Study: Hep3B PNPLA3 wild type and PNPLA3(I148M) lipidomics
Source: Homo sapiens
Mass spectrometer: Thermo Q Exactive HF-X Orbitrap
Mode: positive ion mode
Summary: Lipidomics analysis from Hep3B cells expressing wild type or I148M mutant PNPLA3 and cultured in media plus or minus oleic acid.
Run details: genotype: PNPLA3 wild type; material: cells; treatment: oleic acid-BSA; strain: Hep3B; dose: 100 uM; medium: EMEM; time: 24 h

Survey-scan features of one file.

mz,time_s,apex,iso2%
690.6501,940,9.3e6,13
646.6129,940,5.9e7,11
628.6023,940,5.1e7,13
810.6813,942,2.2e7,15
813.6839,945,6.8e8,15
835.6655,946,5.7e7,15
774.6005,949,2.9e7,14
800.6159,949,2.1e7,-
620.5973,953,2.2e7,10
602.5868,953,2.0e7,13
642.5791,953,1.2e7,9
784.6658,954,1.6e7,13
816.6475,956,3.1e7,-
850.6304,958,1.3e7,-
787.6686,961,1.8e8,13
842.6628,961,2.6e7,16
809.6504,961,1.5e7,16
656.5950,968,1.3e7,12
634.6130,968,1.2e7,11
616.6028,968,1.1e7,10
824.6157,970,1.5e7,21
815.6960,979,3.8e7,10
313.2734,986,9.5e6,-
1294.1118,987,1.1e7,37
1136.8027,988,3.6e7,27
666.6028,989,1.3e8,12
671.5581,989,4.0e7,10
367.3204,989,3.3e7,4
339.2891,989,3.0e7,2
631.5656,989,2.9e7,11
687.5321,989,1.4e7,18
1320.1272,989,1.3e7,41
827.6999,990,1.2e7,15
616.6024,992,8.4e6,13
634.6130,993,1.1e7,12
640.5873,993,3.7e7,10
341.3049,993,1.3e7,3
605.5501,993,1.2e7,11
1268.0963,993,8.6e6,37
645.5426,994,2.2e7,10
648.6287,1003,1.6e8,12
630.6182,1003,1.3e8,16
670.6104,1003,5.3e7,12
692.6660,1003,1.5e7,13
1318.2325,1003,1.2e7,44
801.6843,1004,5.5e7,15
967.8798,1005,1.7e7,25
606.6179,1012,1.3e7,10
622.6132,1013,3.2e7,11
604.6027,1013,2.9e7,-
644.5952,1013,2.2e7,11
812.6972,1025,1.7e7,-
648.6287,1026,4.8e7,13
630.6182,1026,3.7e7,12
670.6104,1026,2.9e7,11
841.7156,1026,1.9e7,16
870.6941,1037,1.1e7,19
852.6466,1037,9.4e6,21
815.6997,1039,1.8e8,15
837.6814,1039,1.4e7,15
967.8796,1040,2.7e7,26
636.6286,1045,1.4e7,12
618.6180,1045,1.3e7,26
658.6110,1045,1.2e7,10
1266.1304,1049,1.1e7,48
694.6340,1050,1.2e7,12
650.6443,1074,8.5e7,11
632.6338,1074,6.7e7,27
672.6263,1074,3.3e7,11
812.6547,1090,1.4e7,15
1414.9742,1100,1.0e7,42
722.6654,1102,1.3e7,14
738.6604,1102,8.4e6,15
1440.9896,1104,1.3e7,43
764.6757,1104,1.2e7,-
882.7328,1110,5.9e7,22
1467.0049,1111,1.0e7,40
892.7936,1115,8.5e6,-
890.7797,1121,1.0e7,-
864.7641,1121,9.2e6,-
1416.9893,1124,2.1e7,40
790.6913,1124,1.3e7,-
840.7069,1125,9.7e6,-
866.7227,1127,1.9e7,-
383.3303,1127,1.3e7,-
1443.0048,1128,3.6e7,44
892.7385,1131,2.4e7,-
1469.0206,1134,2.2e7,42
842.7226,1139,3.9e7,-
816.7068,1139,2.9e7,-
771.6466,1143,1.4e7,17
766.6913,1145,1.4e8,15
740.6756,1145,3.5e7,14
944.7696,1145,1.2e7,28
792.7069,1146,2.2e8,17
797.6620,1146,1.9e7,16
521.4560,1146,1.1e7,-
994.7848,1146,1.1e7,23
918.7539,1146,9.7e6,-
918.8109,1146,8.9e6,-
1419.0048,1148,1.6e7,44
804.7790,1149,8.6e6,19
1445.0205,1150,4.2e7,39
868.7380,1151,7.4e7,-
842.7223,1152,2.6e7,-
894.7537,1153,9.8e7,23
823.6778,1154,1.4e7,-
818.7224,1155,1.8e8,19
1471.0360,1156,3.6e7,38
863.6904,1157,4.8e7,23
880.7168,1158,1.5e8,21
907.7273,1158,1.7e7,24
885.6722,1158,9.9e6,18
970.7849,1158,2.8e7,27
918.8110,1158,1.5e7,22
944.7694,1159,1.5e7,-
996.8003,1159,1.2e7,33
892.7955,1159,1.1e7,22
849.6934,1161,9.7e6,-
844.7380,1163,1.3e8,-
806.7224,1163,5.5e7,18
894.7537,1164,1.8e8,-
780.7067,1164,4.4e7,16
899.7094,1164,1.1e7,-
868.7380,1165,6.2e7,-
920.7693,1165,3.3e8,23
925.7245,1166,2.0e7,27
941.6987,1166,8.4e6,33
833.7412,1168,2.7e7,-
946.7850,1169,6.7e7,27
908.7694,1169,1.1e7,30
882.7540,1170,1.2e7,-
832.7381,1171,4.5e7,-
858.7539,1172,2.0e7,-
972.8004,1173,2.0e7,32
1447.0359,1174,2.2e7,41
870.7539,1175,2.6e8,21
875.7091,1175,1.6e7,20
1473.0516,1176,2.5e7,44
702.6216,1176,1.9e7,-
901.7243,1176,1.5e7,22
896.7693,1177,3.1e8,22
923.7877,1178,1.1e8,10
825.6930,1179,2.0e7,17
820.7379,1181,1.3e9,18
521.4558,1181,6.6e7,-
603.5338,1181,1.7e7,10
934.7850,1181,9.3e6,25
794.7224,1182,9.5e8,16
549.4871,1182,6.2e7,-
1597.4268,1182,5.0e7,62
495.4401,1182,3.2e7,6
1571.4112,1182,2.9e7,60
799.6772,1182,1.4e7,17
908.7694,1182,1.2e7,-
578.5218,1182,8.8e6,-
1623.4425,1182,5.0e7,63
768.7066,1183,1.5e8,14
1649.4580,1183,3.4e7,64
575.5026,1184,5.6e7,-
547.4713,1184,3.3e7,-
523.4721,1184,1.9e7,7
846.7536,1185,1.0e9,19
922.7847,1186,3.2e8,23
1675.4737,1186,2.3e7,69
851.7088,1187,1.7e7,22
601.5181,1187,9.7e6,-
872.7693,1188,5.1e8,22
896.7690,1188,2.8e8,-
1701.4886,1188,1.5e7,62
870.7534,1189,4.8e7,-
603.5338,1189,2.2e7,9
573.4870,1189,9.7e6,-
1024.8317,1190,1.2e7,33
577.5183,1190,1.9e7,-
998.8153,1191,9.8e6,-
910.7849,1192,3.0e7,24
782.7217,1192,1.0e7,-
884.7691,1193,2.4e7,-
877.7246,1193,1.4e7,-
914.7769,1193,8.8e6,-
972.7998,1195,1.2e7,-
903.7405,1195,1.1e7,-
936.8007,1196,1.9e7,30
975.8166,1196,1.7e7,-
948.8008,1197,7.6e8,24
953.7559,1197,1.3e7,-
834.7539,1198,3.3e8,18
922.7853,1199,5.4e8,-
808.7382,1199,1.9e8,17
860.7695,1199,2.9e8,19
927.7405,1199,1.1e7,-
563.5030,1199,8.3e6,-
896.7694,1200,1.2e8,-
782.7224,1200,3.5e7,15
1000.8317,1200,2.4e7,27
681.6499,1200,1.4e7,15
839.7092,1200,8.2e6,-
974.8162,1202,2.1e7,-
886.7849,1203,9.2e7,23
701.6186,1206,3.8e7,-
955.7706,1206,9.6e6,27
980.8252,1207,9.4e6,26
924.8007,1208,1.2e9,22
929.7559,1208,2.6e7,21
1831.5684,1208,1.6e7,87
1857.5838,1208,9.3e6,83
950.8161,1208,4.6e8,24
912.8002,1208,1.6e7,22
1805.5542,1208,1.4e7,91
625.5183,1208,9.4e6,-
898.7852,1209,7.2e8,20
976.8314,1209,4.1e7,38
685.6236,1209,1.8e7,-
903.7407,1209,1.1e7,32
1755.5370,1210,2.3e7,80
1781.5517,1210,1.5e7,86
1729.5210,1211,1.3e7,-
853.7252,1211,1.2e7,-
875.7882,1212,1.3e9,-
829.7976,1212,2.4e8,17
603.5339,1212,8.9e7,-
1660.5355,1212,2.9e7,69
878.7990,1212,2.0e7,-
1686.5549,1212,1.9e7,73
570.5464,1212,1.8e7,-
828.7900,1212,1.4e7,-
874.8857,1212,1.3e7,-
605.5410,1212,9.1e6,-
848.7694,1213,2.2e9,19
1705.5215,1213,1.5e8,77
549.4871,1213,1.2e8,-
1679.5059,1214,1.6e8,72
1731.5365,1214,6.7e7,75
875.6881,1214,8.6e6,-
874.7849,1215,2.1e9,-
822.7537,1215,9.3e8,18
876.7913,1215,4.3e8,-
575.5027,1215,1.2e8,-
1653.4902,1215,8.2e7,71
604.5373,1215,3.6e7,-
577.5185,1216,7.2e7,13
523.4716,1216,3.9e7,6
1627.4735,1216,3.4e7,67
848.6924,1216,8.6e6,-
796.7379,1217,1.8e8,18
551.5026,1217,2.3e7,11
1601.4617,1217,1.0e7,-
950.8156,1218,6.4e7,-
601.5181,1218,4.4e7,-
900.8005,1219,8.8e8,21
1757.5526,1219,3.0e7,74
924.8003,1221,8.1e7,-
879.7403,1221,1.6e7,18
964.8314,1221,1.2e7,26
938.8153,1222,2.6e7,24
898.7843,1223,1.8e7,-
1002.8481,1223,8.6e6,20
926.8160,1224,5.7e8,25
1783.5678,1224,1.5e7,81
931.7710,1224,9.2e6,26
810.7535,1225,2.6e7,-
905.7561,1225,1.3e7,25
627.5339,1225,1.1e7,-
912.8001,1225,2.7e7,-
893.7557,1226,1.4e7,23
1745.5523,1226,1.3e7,81
1771.5672,1226,1.1e7,92
1719.5377,1226,8.9e6,67
888.8005,1227,9.8e8,22
976.8315,1227,7.0e7,-
589.5183,1227,3.9e7,-
1760.5711,1227,2.1e7,32
1733.5519,1228,3.9e7,70
862.7850,1229,1.2e9,20
1707.5366,1229,4.7e7,70
918.8103,1229,8.4e6,-
1797.5845,1229,8.2e6,79
563.5027,1230,4.9e7,12
1681.5216,1230,3.2e7,71
867.7398,1230,1.7e7,21
836.7694,1231,6.4e8,18
950.8161,1231,9.2e7,-
537.4871,1231,1.7e7,-
1655.5052,1231,1.4e7,79
841.7246,1231,1.2e7,19
551.5026,1232,9.2e6,-
810.7535,1233,1.1e8,16
914.8162,1233,8.3e7,26
924.8003,1233,3.6e7,-
1002.8475,1234,1.5e7,-
978.8475,1235,1.2e9,26
1005.8607,1235,2.2e7,28
983.8026,1235,2.1e7,22
681.6494,1235,1.3e7,-
1939.6622,1235,1.1e7,106
679.5652,1235,1.0e7,-
1913.6468,1235,1.3e7,94
952.8322,1236,9.3e8,24
957.7873,1236,1.9e7,27
685.6233,1236,1.7e7,-
1887.6302,1236,8.4e6,104
940.8315,1237,4.3e7,26
1004.8627,1237,1.7e7,-
850.7850,1238,1.3e8,19
1837.6143,1238,1.2e7,72
907.7717,1239,2.5e7,27
1811.6001,1239,1.5e7,87
958.8417,1239,9.0e6,-
902.8163,1241,3.3e9,21
1787.5998,1241,3.3e8,81
894.9324,1241,1.2e7,-
910.8038,1241,1.2e7,-
911.8215,1241,8.3e6,-
603.5340,1242,2.6e8,9
1761.5843,1243,2.9e8,79
884.4453,1243,1.0e7,-
869.2551,1243,1.0e7,-
876.8007,1244,2.8e9,20
1735.5684,1244,2.5e8,77
577.5183,1245,2.2e8,9
1709.5530,1245,2.1e8,75
1683.5372,1246,1.6e8,68
850.7851,1247,1.7e9,18
551.5027,1247,1.2e8,8
824.7694,1248,7.1e8,18
1657.5214,1248,7.6e7,67
1631.5060,1248,2.5e7,65
855.7413,1248,1.1e7,-
928.8316,1249,2.9e8,24
829.7242,1249,8.7e6,-
1697.5535,1250,8.3e6,63
966.8472,1251,1.4e7,22
952.8317,1251,1.4e7,-
907.7705,1251,9.1e6,-
1749.5838,1252,1.1e7,74
1775.5981,1252,1.0e7,72
980.8630,1253,3.4e8,24
888.8005,1253,1.1e7,-
954.8474,1254,2.2e8,25
838.7849,1254,5.7e7,18
916.8320,1255,7.3e8,23
617.5495,1255,1.8e7,11
921.7869,1255,1.5e7,21
1004.8635,1255,1.3e7,-
940.8311,1255,1.3e7,-
1815.6278,1255,8.9e6,78
369.3512,1255,8.7e6,-
944.8518,1255,8.5e6,-
1789.6150,1256,2.2e7,76
890.8164,1257,1.2e9,21
895.7719,1257,2.6e7,20
1763.5999,1258,3.5e7,85
946.8405,1258,1.0e7,28
591.5340,1259,3.9e7,9
1737.5846,1259,3.0e7,72
942.8472,1259,2.4e7,-
864.8007,1259,8.4e8,19
1711.5689,1259,1.9e7,88
920.8254,1259,9.2e6,19
869.7562,1260,2.1e7,16
565.5184,1260,2.1e7,8
1006.8788,1261,1.8e8,31
838.7852,1262,2.0e8,18
843.7405,1262,8.5e6,22
968.8633,1263,2.0e7,29
681.6496,1263,1.4e7,-
1033.8959,1263,1.4e7,12
980.8634,1264,2.4e8,26
1032.8942,1264,1.3e7,-
985.8192,1264,9.8e6,23
984.8761,1264,8.8e6,-
935.8032,1266,2.9e7,26
986.8719,1266,1.1e7,20
958.8659,1266,2.0e7,-
1849.6199,1266,9.5e6,18
930.8476,1267,2.9e9,22
1843.6625,1267,2.1e8,89
631.5651,1267,9.4e7,9
603.5339,1267,4.7e7,-
204.9587,1267,9.5e6,-
1817.6470,1269,1.7e8,86
904.8319,1271,2.4e9,21
1791.6312,1271,2.0e8,76
909.7876,1271,1.7e7,23
1765.6157,1272,1.3e8,78
605.5496,1272,1.1e8,8
878.8164,1274,1.9e9,19
1739.5998,1274,1.1e8,75
577.5184,1274,5.1e7,-
883.7713,1275,2.2e7,18
579.5341,1275,7.6e7,9
1713.5842,1275,5.9e7,72
852.8008,1276,1.0e9,18
551.5028,1276,3.3e7,7
1687.5679,1276,2.3e7,76
857.7560,1277,1.9e7,22
1008.8945,1278,5.4e7,27
666.6186,1278,2.4e7,16
369.3512,1279,1.7e8,4
